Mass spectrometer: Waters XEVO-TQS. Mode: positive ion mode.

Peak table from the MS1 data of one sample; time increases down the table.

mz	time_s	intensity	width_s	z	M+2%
243.437	89	8.1e6	10	-	-
244.131	89	7.9e6	36	-	-
244.068	89	7.4e6	14	-	-
189.104	91	3.8e7	12	-	-
189.230	91	3.6e7	12	-	-
189.041	91	3.6e7	12	-	-
189.167	91	3.6e7	12	-	-
188.978	91	3.6e7	12	-	-
188.852	91	3.6e7	12	-	-
188.915	91	3.5e7	12	-	-
188.789	91	3.3e7	12	-	-
115.037	91	3.2e7	20	-	-
114.848	91	3.2e7	18	-	-
189.293	91	3.1e7	12	-	-
115.227	91	3.1e7	18	-	-
188.726	91	3.0e7	12	-	-
114.785	91	2.9e7	18	-	-
188.663	91	2.9e7	12	-	-
188.600	91	2.8e7	12	-	-
173.030	91	2.5e7	12	-	-
114.659	91	2.5e7	18	-	-
85.031	91	2.4e7	16	-	-
189.356	91	2.4e7	12	-	-
85.220	91	2.2e7	20	-	-
188.537	91	2.1e7	12	-	-
173.093	91	2.1e7	12	-	-
172.904	91	2.0e7	12	-	-
172.967	91	2.0e7	14	-	-
172.715	91	2.0e7	14	-	-
172.841	91	1.9e7	12	-	-
173.156	91	1.9e7	12	-	-
172.778	91	1.8e7	12	-	-
173.282	91	1.8e7	12	-	-
136.974	91	1.7e7	16	-	-
136.785	91	1.7e7	18	-	-
137.100	91	1.7e7	16	-	-
137.037	91	1.7e7	16	-	-
155.192	91	1.7e7	16	-	-
189.419	91	1.7e7	10	-	-
136.722	91	1.6e7	16	-	-
136.848	91	1.6e7	14	-	-
137.226	91	1.6e7	18	-	-
114.029	91	1.6e7	20	-	-
154.813	91	1.6e7	16	-	-
137.163	91	1.6e7	18	-	-
172.652	91	1.6e7	10	-	-
173.345	91	1.6e7	10	-	-
113.966	91	1.6e7	28	-	-
155.129	91	1.5e7	18	-	-
154.939	91	1.5e7	18	-	-
113.840	91	1.5e7	22	-	-
137.352	91	1.5e7	18	-	-
192.949	91	1.4e7	12	-	-
114.281	91	1.4e7	30	-	-
193.264	91	1.4e7	16	-	-
155.002	91	1.4e7	20	-	-
193.201	91	1.4e7	12	-	-
188.474	91	1.4e7	10	-	-
114.092	91	1.4e7	32	-	-
172.589	91	1.4e7	12	-	-
113.903	91	1.4e7	30	-	-
243.122	91	1.4e7	18	-	-
154.624	91	1.4e7	14	-	-
114.218	91	1.3e7	32	-	-
243.059	91	1.3e7	18	-	-
193.138	91	1.3e7	16	-	-
172.526	91	1.3e7	12	-	-
113.714	91	1.3e7	22	-	-
193.390	91	1.3e7	10	-	-
193.327	91	1.2e7	12	-	-
113.777	91	1.2e7	34	-	-
227.175	91	1.1e7	22	-	-
227.049	91	1.1e7	26	-	-
136.596	91	1.1e7	18	-	-
192.697	91	1.1e7	8	-	-
114.344	91	1.1e7	28	-	-
113.651	91	1.1e7	30	-	-
192.760	91	1.1e7	8	-	-
155.381	91	1.1e7	18	-	-
242.744	91	1.0e7	26	-	-
173.409	91	1.0e7	10	-	-
226.860	91	1.0e7	24	-	-
226.923	91	1.0e7	28	-	-
114.470	91	1.0e7	18	-	-
137.415	91	9.9e6	14	-	-
154.561	91	9.8e6	14	-	-
226.797	91	9.8e6	20	-	-
227.112	91	9.8e6	16	-	-
226.986	91	9.7e6	22	-	-
186.835	91	9.3e6	22	-	-
113.588	91	9.1e6	20	-	-
173.472	91	8.1e6	10	-	-
115.100	93	3.6e7	18	-	-
114.974	93	3.5e7	18	-	-
115.164	93	3.4e7	16	-	-
114.911	93	3.2e7	16	-	-
115.290	93	3.1e7	16	-	-
132.499	93	3.1e7	20	-	-
133.066	93	3.1e7	18	-	-
114.722	93	2.8e7	16	-	-
